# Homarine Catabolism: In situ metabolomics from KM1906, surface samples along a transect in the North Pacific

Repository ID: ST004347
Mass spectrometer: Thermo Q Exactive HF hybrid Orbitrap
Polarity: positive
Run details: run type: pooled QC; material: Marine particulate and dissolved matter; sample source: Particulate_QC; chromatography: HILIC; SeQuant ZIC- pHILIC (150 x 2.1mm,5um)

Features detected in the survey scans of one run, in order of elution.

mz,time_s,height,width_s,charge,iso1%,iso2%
167.090,576,1.9e5,14,-,-,-
260.197,576,9.8e4,18,-,-,-
138.974,576,5.4e4,12,-,-,-
277.090,576,5.3e4,14,-,-,-
177.087,576,5.1e4,15,-,-,-
229.155,576,4.9e4,9,-,-,-
199.169,576,3.1e4,8,-,-,-
93.055,577,1.4e5,15,-,-,-
261.145,577,1.4e5,25,-,-,-
85.077,577,7.2e4,6,-,-,-
294.181,577,5.6e4,12,-,-,-
173.092,577,5.5e4,14,-,-,-
322.187,577,4.5e4,5,-,-,-
105.045,577,4.0e4,9,-,-,-
77.039,578,4.2e4,29,-,-,-
136.051,579,1.4e5,4,-,-,-
288.203,579,1.3e5,15,-,-,-
183.085,579,6.4e4,28,-,-,-
507.045,579,6.2e4,10,-,-,-
163.059,579,3.7e4,16,-,-,-
95.019,580,3.3e4,12,-,-,-
189.123,581,7.9e4,15,-,-,-
216.094,581,4.4e4,5,-,-,-
148.043,582,1.6e5,12,-,-,-
345.003,582,6.4e4,31,-,-,-
213.093,582,5.6e4,21,-,-,-
506.010,582,3.7e4,10,-,-,-
101.071,583,3.9e4,5,-,-,-
175.079,584,9.6e4,12,-,-,-
343.006,584,7.9e4,44,-,-,-
256.082,585,1.0e5,10,-,-,-
523.561,585,4.5e4,9,-,-,-
86.097,585,4.3e4,8,-,-,-
97.040,585,3.4e4,5,-,-,-
147.113,586,9.2e4,31,-,-,-
661.062,586,8.0e4,8,-,-,-
309.552,586,5.2e4,13,-,-,-
608.558,586,4.7e4,8,-,-,-
872.076,586,9.3e4,15,-,-,-
230.140,586,5.3e4,12,-,-,-
582.557,587,7.4e4,8,-,-,-
279.159,587,4.8e4,16,-,-,-
217.089,588,6.3e4,12,-,-,-
663.059,588,5.7e4,12,-,-,-
357.166,589,1.9e5,18,-,-,-
716.562,589,1.2e5,15,-,-,-
183.063,589,8.9e4,14,-,-,-
737.572,589,8.3e4,14,-,-,-
250.129,589,5.0e4,12,-,-,-
123.966,589,3.9e4,7,-,-,-
218.114,590,9.3e4,25,-,-,-
314.544,590,6.8e4,23,-,-,-
98.097,590,5.8e4,10,-,-,-
61.012,590,4.1e4,10,-,-,-
496.061,591,5.8e4,13,-,-,-
157.134,591,4.7e4,10,-,-,-
223.063,592,2.0e5,17,-,-,-
310.550,592,1.3e5,18,-,-,-
469.560,592,6.7e4,16,-,-,-
298.110,592,6.1e4,5,-,-,-
134.641,592,5.8e4,14,-,-,-
475.551,592,5.4e4,9,-,-,-
556.554,592,4.8e4,9,-,-,-
124.034,592,4.5e4,17,-,-,-
343.042,593,7.2e4,9,-,-,-
819.074,593,6.9e4,9,-,-,-
871.078,593,6.2e4,5,-,-,-
159.031,593,5.1e4,5,-,-,-
112.062,594,1.3e5,9,-,-,-
96.045,594,6.0e4,25,-,-,-
144.982,594,5.0e4,7,-,-,-
104.107,594,4.8e4,12,-,-,-
161.092,595,1.9e5,17,-,-,-
225.090,595,1.3e5,16,-,-,-
248.124,595,6.0e4,10,-,-,-
174.113,596,1.2e5,29,-,-,-
144.066,596,8.8e4,23,-,-,-
183.035,596,6.9e4,36,-,-,-
137.054,596,6.6e4,21,-,-,-
504.012,596,4.9e4,14,-,-,-
101.060,596,6.3e4,7,-,-,-
248.170,596,4.0e4,6,-,-,-
714.031,597,8.0e4,7,-,-,-
210.058,598,8.6e4,15,-,-,-
274.187,598,7.1e4,14,-,-,-
191.074,600,2.0e5,13,-,-,-
248.102,600,6.4e4,15,-,-,-
97.017,600,5.9e4,6,-,-,-
227.279,601,1.1e5,19,-,-,-
876.070,601,5.8e4,7,-,-,-
717.561,602,6.7e4,14,-,-,-
123.965,602,4.3e4,6,-,-,-
313.143,603,7.1e4,30,-,-,-
274.274,603,6.8e4,16,-,-,-
156.138,603,6.1e4,22,-,-,-
227.282,604,1.0e5,13,-,-,-
343.042,604,4.9e4,11,-,-,-
821.071,606,8.5e4,19,-,-,-
178.123,606,7.7e4,20,-,-,-
716.025,607,1.7e5,73,-,-,-
262.146,607,1.1e5,10,-,-,-
339.127,607,9.6e4,12,-,-,-
91.030,607,6.7e4,22,-,-,-
167.154,607,4.3e4,8,-,-,-
99.056,608,7.9e4,21,-,-,-
504.049,608,6.5e4,16,-,-,-
415.558,608,6.3e4,20,-,-,-
88.064,609,1.7e5,36,-,-,-
124.006,609,1.3e5,6,-,-,-
148.097,610,1.3e5,15,-,-,-
663.059,610,7.1e4,6,-,-,-
246.181,610,6.5e4,31,-,-,-
157.026,611,7.9e4,8,-,-,-
170.058,611,7.0e4,8,-,-,-
277.199,611,4.3e4,6,-,-,-
116.071,612,6.4e4,10,-,-,-
138.055,612,5.8e4,17,-,-,-
250.128,614,1.1e5,14,-,-,-
189.076,615,1.6e5,16,-,-,-
176.092,615,1.5e5,14,-,-,-
88.113,615,5.1e4,20,-,-,-
385.129,617,6.0e4,5,-,-,-
169.072,617,5.1e4,14,-,-,-
91.040,617,5.0e4,11,-,-,-
151.042,618,1.4e5,14,-,-,-
668.052,618,7.7e4,30,-,-,-
212.074,618,6.2e4,7,-,-,-
343.006,618,5.5e4,19,-,-,-
212.992,618,5.5e4,16,-,-,-
101.108,618,4.0e4,8,-,-,-
447.551,619,5.6e4,5,-,-,-
233.112,619,4.7e4,16,-,-,-
103.039,619,4.6e4,15,-,-,-
85.029,620,1.3e5,13,-,-,-
189.123,620,1.1e5,12,-,-,-
792.572,620,7.1e4,10,-,-,-
559.049,620,5.5e4,8,-,-,-
166.053,620,1.5e5,19,-,-,-
93.055,620,1.4e5,16,-,-,-
183.086,620,1.3e5,19,-,-,-
194.070,620,4.8e4,20,-,-,-
63.027,620,4.3e4,6,-,-,-
163.060,621,1.8e5,11,-,-,-
97.029,621,1.3e5,15,-,-,-
157.170,621,6.4e4,16,-,-,-
766.071,621,6.3e4,10,-,-,-
115.123,622,1.9e5,9,-,-,-
105.091,622,4.7e4,13,-,-,-
145.050,623,7.6e4,12,-,-,-
251.058,623,6.0e4,11,-,-,-
270.148,623,5.0e4,18,-,-,-
196.067,623,4.5e4,8,-,-,-
93.022,624,1.2e5,50,-,-,-
151.059,624,6.5e4,16,-,-,-
69.034,624,5.1e4,6,-,-,-
216.096,624,4.8e4,7,-,-,-
98.072,624,4.4e4,16,-,-,-
163.079,625,7.9e4,8,-,-,-
242.223,625,7.2e4,15,-,-,-
399.042,625,6.7e4,9,-,-,-
317.134,625,6.2e4,12,-,-,-
100.113,625,5.3e4,29,-,-,-
165.076,625,4.7e4,15,-,-,-
135.102,625,3.9e4,8,-,-,-
191.010,625,3.8e4,10,-,-,-
742.564,626,1.5e5,19,-,-,-
876.070,626,7.1e4,19,-,-,-
248.169,626,5.4e4,10,-,-,-
390.055,627,1.5e5,6,-,-,-
227.279,627,7.4e4,12,-,-,-
225.207,627,4.0e4,10,-,-,-
155.010,628,1.4e5,15,-,-,-
265.177,628,1.3e5,18,-,-,-
220.118,628,1.2e5,13,-,-,-
206.140,628,5.4e4,18,-,-,-
248.124,628,5.4e4,9,-,-,-
217.089,628,5.1e4,11,-,-,-
130.050,628,4.8e4,8,-,-,-
122.097,628,4.1e4,8,-,-,-
724.013,628,3.9e4,9,-,-,-
144.102,628,3.7e4,9,-,-,-
577.563,629,1.6e5,50,-,-,-
91.055,629,7.2e4,30,-,-,-
817.076,630,7.9e4,40,-,-,-
158.118,630,7.6e4,13,-,-,-
95.019,630,5.1e4,6,-,-,-
470.559,631,2.0e5,33,-,-,-
475.551,631,1.4e5,18,-,-,-
204.123,631,8.0e4,16,-,-,-
684.567,631,6.4e4,10,-,-,-
274.274,631,4.7e4,13,-,-,-
105.091,631,4.5e4,7,-,-,-
581.557,632,1.7e5,28,-,-,-
147.100,632,1.7e5,24,-,-,-
576.564,632,1.0e5,13,-,-,-
123.937,632,3.1e4,12,-,-,-
134.081,633,1.8e5,13,-,-,-
710.570,633,1.7e5,11,-,-,-
528.554,633,1.3e5,34,-,-,-
582.556,633,1.3e5,25,-,-,-
